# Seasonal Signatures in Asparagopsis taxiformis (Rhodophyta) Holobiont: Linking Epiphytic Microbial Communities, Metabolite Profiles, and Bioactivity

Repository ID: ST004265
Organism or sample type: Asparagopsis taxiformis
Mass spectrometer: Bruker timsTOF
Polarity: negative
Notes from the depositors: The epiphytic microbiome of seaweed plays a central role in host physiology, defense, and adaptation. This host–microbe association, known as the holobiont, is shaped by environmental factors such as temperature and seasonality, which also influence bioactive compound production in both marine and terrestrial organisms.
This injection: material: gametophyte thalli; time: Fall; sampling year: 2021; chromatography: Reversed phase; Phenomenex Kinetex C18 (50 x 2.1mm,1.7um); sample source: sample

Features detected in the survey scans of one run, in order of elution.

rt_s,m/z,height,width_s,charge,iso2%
447,428.7437,1.1e4,7,-,-
447,522.6853,9.8e3,9,-,-
447,482.6723,7.8e3,5,-,-
448,524.6837,1.4e4,9,1,66
451,696.5180,1.1e4,40,1,69
451,694.5198,8.3e3,41,-,-
451,605.7418,6.4e3,7,-,-
453,213.1859,2.1e4,6,-,-
455,716.9438,1.3e4,8,1,-
458,718.4391,8.5e3,9,-,-
458,656.5243,8.2e3,9,-,-
459,345.2471,1.5e5,9,1,5
459,297.2438,2.8e4,9,1,-
459,473.2825,1.1e4,5,1,-
459,337.2387,8.2e3,6,-,-
459,720.4373,7.7e3,9,-,-
460,367.2288,8.0e3,9,1,-
465,251.2017,7.6e3,9,-,-
467,299.2018,8.1e4,6,1,-
471,447.1378,1.7e4,8,1,-
471,425.1557,7.6e3,9,1,-
473,233.1548,7.4e4,5,1,-
473,221.1547,1.1e4,9,1,-
474,239.2019,1.5e4,6,-,-
475,391.2492,9.7e3,6,-,-
479,255.2332,5.9e4,10,1,-
482,227.2018,7.3e6,6,1,1
482,638.5132,1.7e4,7,-,-
482,636.5154,1.3e4,7,-,-
482,477.3923,1.3e4,6,-,-
482,640.5115,1.2e4,7,-,-
482,557.4968,1.1e4,7,1,-
482,267.1945,1.1e4,6,-,-
482,309.2055,1.0e4,6,-,-
482,533.4066,9.0e3,7,-,-
482,295.1896,8.2e3,7,-,-
482,160.8431,7.1e3,10,-,-
482,227.6312,7.1e3,6,-,-
482,368.8441,6.4e3,7,-,-
482,528.6794,6.2e3,7,-,-
485,253.2175,2.8e4,6,1,-
485,353.2335,9.0e3,9,-,-
487,393.2645,1.1e4,6,1,-
487,250.1451,8.5e3,6,-,-
487,277.2177,8.5e3,6,-,-
494,175.0071,9.4e3,5,-,-
496,205.1598,1.0e6,6,1,1
497,253.2175,3.0e5,10,1,-
499,311.2594,8.2e3,10,1,-
501,301.2173,1.2e4,6,-,-
504,405.2681,7.7e3,5,-,-
505,373.2781,7.4e3,9,1,-
506,379.2754,2.6e4,6,1,-
506,281.2486,1.1e4,15,1,-
509,303.2332,1.4e4,7,1,-
511,241.2173,4.3e5,8,1,2
514,353.3062,2.4e4,7,1,-
515,279.2333,6.8e4,7,1,-
516,433.3325,1.6e4,7,1,-
520,301.2176,3.7e4,12,1,-
521,484.3058,8.2e3,6,-,-
524,359.2629,1.4e4,9,1,-
525,305.1977,4.1e4,38,1,9
526,352.3220,1.6e4,7,-,-
526,412.3434,1.1e4,7,-,-
528,351.2907,1.1e4,7,1,-
528,443.3169,7.8e3,6,-,-
529,267.2332,4.7e4,11,1,-
529,534.3025,7.4e3,6,-,-
529,481.3321,6.7e3,6,-,-
532,305.2488,1.3e4,7,1,-
537,126.9049,6.6e5,182,-,-
539,255.2331,1.9e7,7,1,2
539,585.5280,1.1e5,9,1,11
539,255.7121,1.1e5,7,-,-
539,255.6884,6.5e4,6,-,-
539,533.4546,6.5e4,7,1,-
539,255.4695,6.4e4,7,-,-
539,511.4726,6.4e4,6,-,-
539,255.7017,5.8e4,7,-,-
539,255.4974,3.8e4,9,3,-
539,663.5054,2.8e4,7,1,-
539,255.6028,2.8e4,6,-,-
539,255.5510,2.6e4,6,-,-
539,255.5707,2.6e4,7,-,-
539,439.1711,2.6e4,8,1,-
539,255.6214,2.4e4,6,3,-
539,255.5307,2.3e4,6,-,-
539,676.2690,2.3e4,23,1,-
539,255.6389,2.2e4,7,3,-
539,255.6584,2.2e4,7,-,-
539,886.5008,2.0e4,7,1,-
539,355.1581,1.9e4,7,-,-
539,255.7333,1.7e4,7,-,-
539,255.7940,1.6e4,9,-,-
539,729.6247,1.4e4,9,1,21
539,896.5420,1.4e4,9,1,-
539,255.7529,1.4e4,6,-,-
539,323.2207,1.3e4,10,1,-
539,561.4372,1.3e4,9,1,-
